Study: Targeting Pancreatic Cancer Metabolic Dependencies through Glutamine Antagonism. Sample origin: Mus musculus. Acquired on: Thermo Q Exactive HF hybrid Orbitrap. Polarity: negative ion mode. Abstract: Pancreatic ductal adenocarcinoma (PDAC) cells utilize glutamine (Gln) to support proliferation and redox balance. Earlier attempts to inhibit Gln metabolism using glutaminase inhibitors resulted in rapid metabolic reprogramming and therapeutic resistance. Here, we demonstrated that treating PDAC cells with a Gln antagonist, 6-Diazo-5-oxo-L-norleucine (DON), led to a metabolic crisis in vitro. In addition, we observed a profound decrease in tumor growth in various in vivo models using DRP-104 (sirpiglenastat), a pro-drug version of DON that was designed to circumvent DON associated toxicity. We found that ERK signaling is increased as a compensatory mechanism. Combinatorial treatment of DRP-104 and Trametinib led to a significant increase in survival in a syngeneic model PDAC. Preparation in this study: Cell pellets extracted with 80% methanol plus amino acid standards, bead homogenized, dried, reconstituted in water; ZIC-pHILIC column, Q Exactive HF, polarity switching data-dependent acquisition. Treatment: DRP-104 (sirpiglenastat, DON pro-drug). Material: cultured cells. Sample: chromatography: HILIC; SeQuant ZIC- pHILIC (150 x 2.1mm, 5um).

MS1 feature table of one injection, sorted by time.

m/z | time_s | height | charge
121.9054 | 923 | 1.1e5 | -
121.8620 | 923 | 1.1e5 | -
78.0170 | 923 | 9.5e4 | -
78.0058 | 923 | 7.9e4 | -
179.0551 | 923 | 3.6e4 | -
157.1228 | 923 | 3.1e4 | -
121.8882 | 923 | 2.8e4 | -
98.9723 | 924 | 1.5e5 | -
218.9041 | 924 | 1.5e5 | -
121.8612 | 924 | 1.2e5 | -
77.9943 | 924 | 1.0e5 | -
121.9061 | 924 | 8.9e4 | -
314.8759 | 924 | 8.1e4 | -
232.8823 | 924 | 6.6e4 | -
487.5372 | 924 | 5.9e4 | -
196.9723 | 924 | 5.6e4 | -
91.0365 | 924 | 5.5e4 | -
236.8927 | 924 | 4.9e4 | -
127.8960 | 924 | 4.8e4 | -
352.8314 | 924 | 4.2e4 | -
121.9284 | 924 | 4.0e4 | -
93.0176 | 924 | 4.0e4 | -
121.8631 | 924 | 3.9e4 | -
276.8751 | 924 | 3.8e4 | -
78.0098 | 924 | 3.0e4 | -
254.8933 | 925 | 1.7e5 | -
121.8603 | 925 | 1.2e5 | -
78.0163 | 925 | 1.2e5 | -
121.8818 | 925 | 9.9e4 | -
78.0045 | 925 | 9.2e4 | -
487.5292 | 925 | 8.3e4 | -
121.9040 | 925 | 7.8e4 | -
96.7515 | 925 | 6.1e4 | -
78.0275 | 925 | 5.3e4 | -
77.9822 | 925 | 4.9e4 | -
121.8933 | 925 | 4.8e4 | -
78.0110 | 925 | 4.6e4 | -
96.7337 | 925 | 4.2e4 | -
196.8712 | 925 | 4.2e4 | -
77.9931 | 925 | 3.8e4 | -
217.9076 | 925 | 3.2e4 | -
78.0217 | 925 | 3.2e4 | -
198.8638 | 925 | 3.0e4 | -
434.8250 | 925 | 3.0e4 | -
112.9843 | 925 | 2.9e4 | -
374.8519 | 925 | 2.7e4 | -
121.8829 | 927 | 1.4e5 | -
77.9939 | 927 | 1.0e5 | -
487.5243 | 927 | 5.6e4 | -
121.9276 | 927 | 4.1e4 | -
121.8387 | 927 | 3.8e4 | -
487.7073 | 927 | 2.7e4 | -
78.0174 | 928 | 7.4e4 | -
78.0057 | 928 | 5.6e4 | -
196.8730 | 928 | 5.0e4 | -
338.8534 | 928 | 4.9e4 | -
78.0284 | 928 | 4.8e4 | -
456.8060 | 929 | 1.3e5 | -
98.9365 | 929 | 1.2e5 | -
78.0170 | 929 | 7.1e4 | -
294.8855 | 929 | 5.7e4 | -
215.8368 | 929 | 4.5e4 | -
216.8501 | 929 | 4.4e4 | -
77.9830 | 929 | 4.2e4 | -
406.0139 | 929 | 3.6e4 | -
472.7799 | 929 | 3.6e4 | -
121.8837 | 930 | 1.2e5 | -
96.9679 | 930 | 9.7e4 | -
91.0049 | 930 | 5.0e4 | -
458.8023 | 930 | 2.7e4 | -
203.8336 | 932 | 1.4e5 | -
388.9339 | 932 | 7.8e4 | -
308.0468 | 932 | 7.2e4 | -
78.0172 | 932 | 6.2e4 | -
135.9702 | 932 | 5.7e4 | -
238.8903 | 932 | 5.6e4 | -
78.0067 | 932 | 3.6e4 | -
78.0288 | 932 | 3.3e4 | -
77.9834 | 932 | 3.2e4 | -
121.8846 | 933 | 8.7e4 | -
121.9071 | 933 | 7.1e4 | -
77.9946 | 933 | 6.4e4 | -
78.0184 | 933 | 4.6e4 | -
85.0283 | 934 | 1.7e5 | -
254.9028 | 934 | 1.7e5 | -
175.9363 | 934 | 7.7e4 | -
96.9493 | 934 | 4.1e4 | -
80.9639 | 936 | 9.2e4 | -
336.8672 | 936 | 6.9e4 | -
78.9449 | 936 | 3.5e4 | -
314.8697 | 936 | 3.5e4 | -
156.9252 | 936 | 3.3e4 | -
442.0154 | 936 | 2.9e4 | -
194.9356 | 937 | 1.4e5 | -
94.9625 | 937 | 7.9e4 | -
282.9519 | 937 | 5.8e4 | -
74.0236 | 937 | 3.7e4 | -
216.9179 | 938 | 1.3e5 | -
270.9246 | 938 | 7.9e4 | -
238.9000 | 938 | 4.7e4 | -
158.9336 | 938 | 4.2e4 | -
336.8770 | 938 | 4.0e4 | -
348.9017 | 940 | 1.0e5 | 1
330.8909 | 940 | 4.4e4 | 1
174.9795 | 940 | 4.0e4 | -
254.9901 | 940 | 3.4e4 | -
96.9504 | 944 | 6.5e4 | -
288.9488 | 944 | 4.5e4 | -
91.0052 | 944 | 4.2e4 | -
121.8852 | 944 | 3.5e4 | -
174.9036 | 944 | 2.8e4 | -
226.9409 | 945 | 3.2e4 | -
254.9125 | 946 | 1.4e5 | -
236.9018 | 946 | 9.2e4 | -
314.8794 | 946 | 4.5e4 | -
184.9849 | 949 | 1.3e5 | -
80.9640 | 949 | 9.7e4 | -
198.9171 | 949 | 6.6e4 | -
311.1679 | 949 | 6.0e4 | -
175.0238 | 949 | 4.9e4 | -
78.9708 | 949 | 4.4e4 | -
174.9884 | 949 | 3.1e4 | -
77.9925 | 949 | 2.7e4 | -
94.9631 | 950 | 8.2e4 | -
77.9929 | 950 | 2.8e4 | -
121.8593 | 950 | 2.7e4 | -
134.8643 | 952 | 9.9e4 | -
308.0568 | 952 | 7.2e4 | -
121.0283 | 952 | 6.3e4 | -
330.9007 | 952 | 5.6e4 | 1
235.9125 | 952 | 4.1e4 | -
336.8865 | 952 | 3.0e4 | -
236.9098 | 952 | 2.9e4 | -
121.8814 | 952 | 2.9e4 | -
121.9039 | 952 | 2.7e4 | -
176.9351 | 953 | 1.2e5 | -
165.0185 | 953 | 1.0e5 | -
325.1834 | 953 | 6.8e4 | -
94.9626 | 955 | 9.0e4 | -
133.0130 | 955 | 8.6e4 | -
265.1472 | 955 | 5.5e4 | -
121.8826 | 955 | 3.2e4 | -
127.9825 | 955 | 3.1e4 | -
96.9513 | 956 | 5.7e4 | -
94.9960 | 957 | 9.1e4 | -
174.9874 | 957 | 2.8e4 | -
194.9456 | 959 | 7.6e4 | -
294.8796 | 959 | 6.5e4 | -
96.9857 | 959 | 5.4e4 | -
276.8944 | 959 | 4.3e4 | -
205.0344 | 959 | 3.1e4 | -
87.0076 | 960 | 6.0e4 | -
162.9593 | 960 | 4.7e4 | -
272.0880 | 960 | 4.1e4 | -
472.9754 | 960 | 3.5e4 | -
354.0428 | 961 | 4.9e4 | -
78.9450 | 961 | 3.8e4 | -
169.0969 | 963 | 2.8e4 | -
191.0677 | 964 | 1.2e5 | -
190.9725 | 964 | 1.0e5 | -
91.0056 | 964 | 4.2e4 | -
121.8840 | 964 | 3.3e4 | -
127.9835 | 964 | 3.0e4 | -
80.9640 | 965 | 1.0e5 | -
216.9277 | 965 | 9.5e4 | -
91.0370 | 965 | 4.1e4 | -
121.8636 | 965 | 3.1e4 | -
78.0174 | 968 | 3.1e4 | -
238.9094 | 968 | 3.0e4 | -
77.9943 | 968 | 2.9e4 | -
94.9917 | 969 | 3.7e4 | -
121.9072 | 969 | 3.2e4 | -
121.8620 | 969 | 3.0e4 | -
191.0664 | 971 | 1.3e5 | 1
294.9927 | 971 | 6.5e4 | -
190.9708 | 972 | 1.4e5 | 1
94.9625 | 972 | 9.8e4 | -
91.0050 | 972 | 4.5e4 | -
260.8916 | 972 | 4.2e4 | -
121.8846 | 972 | 3.8e4 | -
128.0349 | 973 | 4.4e4 | -
121.9055 | 975 | 2.9e4 | -
173.0083 | 976 | 1.2e5 | -
173.0085 | 977 | 1.3e5 | -
127.9825 | 977 | 4.0e4 | -
207.8294 | 977 | 3.8e4 | -
196.9280 | 979 | 6.3e4 | -
96.9507 | 979 | 4.0e4 | -
77.9685 | 979 | 3.2e4 | -
77.9958 | 979 | 2.8e4 | -
78.9450 | 979 | 2.8e4 | -
94.9961 | 980 | 9.8e4 | -
96.9854 | 980 | 4.7e4 | -
154.9642 | 980 | 4.5e4 | -
74.0236 | 980 | 3.8e4 | -
121.8626 | 980 | 3.0e4 | -
304.0601 | 980 | 3.0e4 | -
173.9565 | 981 | 5.4e4 | -
118.9503 | 981 | 4.7e4 | -
116.9273 | 981 | 3.7e4 | -
